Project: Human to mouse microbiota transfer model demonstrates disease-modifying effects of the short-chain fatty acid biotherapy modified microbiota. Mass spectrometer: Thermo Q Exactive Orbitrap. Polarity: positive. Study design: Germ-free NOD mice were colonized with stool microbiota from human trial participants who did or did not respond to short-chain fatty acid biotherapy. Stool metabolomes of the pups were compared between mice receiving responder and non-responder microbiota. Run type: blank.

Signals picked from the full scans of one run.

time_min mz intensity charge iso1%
27.43 379.2379 6.7e5 - -
27.43 143.0399 6.4e5 - -
27.43 224.1006 5.7e5 - -
27.43 117.0912 5.2e5 - -
27.43 308.2803 5.1e5 - -
27.43 235.1806 4.9e5 - -
27.43 111.1170 4.7e5 - -
27.45 163.0757 8.8e6 - -
27.45 497.3382 4.9e6 - -
27.45 400.2445 4.1e6 - -
27.45 343.1542 2.2e6 - -
27.45 220.1336 1.9e6 - -
27.45 199.1699 1.3e6 - -
27.45 275.1757 1.1e6 - -
27.45 256.1548 1.1e6 - -
27.45 243.2069 1.1e6 - -
27.45 327.0089 1.0e6 - -
27.45 313.1759 1.0e6 - -
27.45 171.1496 9.5e5 - -
27.45 271.2019 6.9e5 - -
27.45 182.1182 6.5e5 - -
27.45 370.2336 6.4e5 - -
27.45 201.1854 6.3e5 - -
27.45 280.2638 5.8e5 - -
27.45 198.1858 5.3e5 - -
27.45 178.0584 4.6e5 - -
27.45 241.1915 4.5e5 - -
27.46 239.1284 1.2e7 1 15
27.46 158.1543 5.1e6 1 11
27.46 360.1814 2.4e6 - -
27.46 340.2261 2.3e6 - -
27.46 172.1701 2.2e6 - -
27.46 114.0915 1.9e6 - -
27.46 453.2916 1.4e6 - -
27.46 340.2037 1.4e6 2 43
27.46 234.1339 1.4e6 - -
27.46 272.2587 1.2e6 - -
27.46 338.3420 1.1e6 - -
27.46 365.2070 1.0e6 - -
27.46 253.1799 9.6e5 - -
27.46 272.2340 8.9e5 - -
27.46 292.1906 8.0e5 - -
27.46 453.2587 7.5e5 - -
27.46 116.1072 7.3e5 - -
27.46 154.1229 6.3e5 - -
27.46 156.1387 6.2e5 - -
27.46 340.0967 5.9e5 - -
27.46 156.1022 5.5e5 - -
27.46 274.1806 5.2e5 - -
27.46 128.0708 5.2e5 - -
27.46 391.2840 4.8e5 - -
27.46 219.1749 4.8e5 - -
27.46 311.2335 4.7e5 - -
27.46 209.1548 4.6e5 - -
27.46 242.1755 4.5e5 - -
27.46 237.1858 4.4e5 - -
27.48 217.1077 2.0e6 - -
27.48 234.1856 1.5e6 - -
27.48 207.1596 1.3e6 - -
27.48 100.1125 1.0e6 - -
27.48 252.1594 6.7e5 - -
27.48 142.1230 6.7e5 - -
27.48 105.0337 6.7e5 - -
27.48 183.1748 4.8e5 - -
27.48 259.1689 4.6e5 - -
27.48 240.1598 4.6e5 - -
27.48 205.0866 4.5e5 - -
27.49 228.1794 1.5e7 1 8
27.49 455.3502 1.0e7 1 13
27.49 277.1997 8.6e6 - -
27.49 228.1960 4.3e6 - -
27.49 383.2177 3.3e6 1 23
27.49 393.3123 1.3e6 - -
27.49 164.0792 1.3e6 - -
27.49 150.1128 1.0e6 - -
27.49 208.1701 9.4e5 - -
27.49 149.1176 9.0e5 - -
27.49 290.1870 6.3e5 - -
27.49 284.1855 5.9e5 - -
27.49 270.2437 5.8e5 - -
27.49 227.1949 5.5e5 - -
27.49 211.1702 5.4e5 - -
27.49 100.1091 5.3e5 - -
27.49 170.1180 5.2e5 - -
27.49 167.1071 4.8e5 - -
27.49 255.2077 4.6e5 - -
27.49 131.1181 4.4e5 - -
27.51 470.3709 4.7e7 1 29
27.51 222.1493 2.9e6 1 23
27.51 339.2650 2.5e6 - -
27.51 253.1917 1.3e6 - -
27.51 343.2945 1.2e6 - -
27.51 405.1994 1.1e6 - -
27.51 279.2154 8.3e5 - -
27.51 187.1447 6.8e5 - -
27.51 249.2064 6.3e5 - -
27.51 202.2169 5.6e5 - -
27.51 286.2012 5.4e5 - -
27.51 217.1804 4.6e5 - -
27.51 680.4530 4.6e5 - -
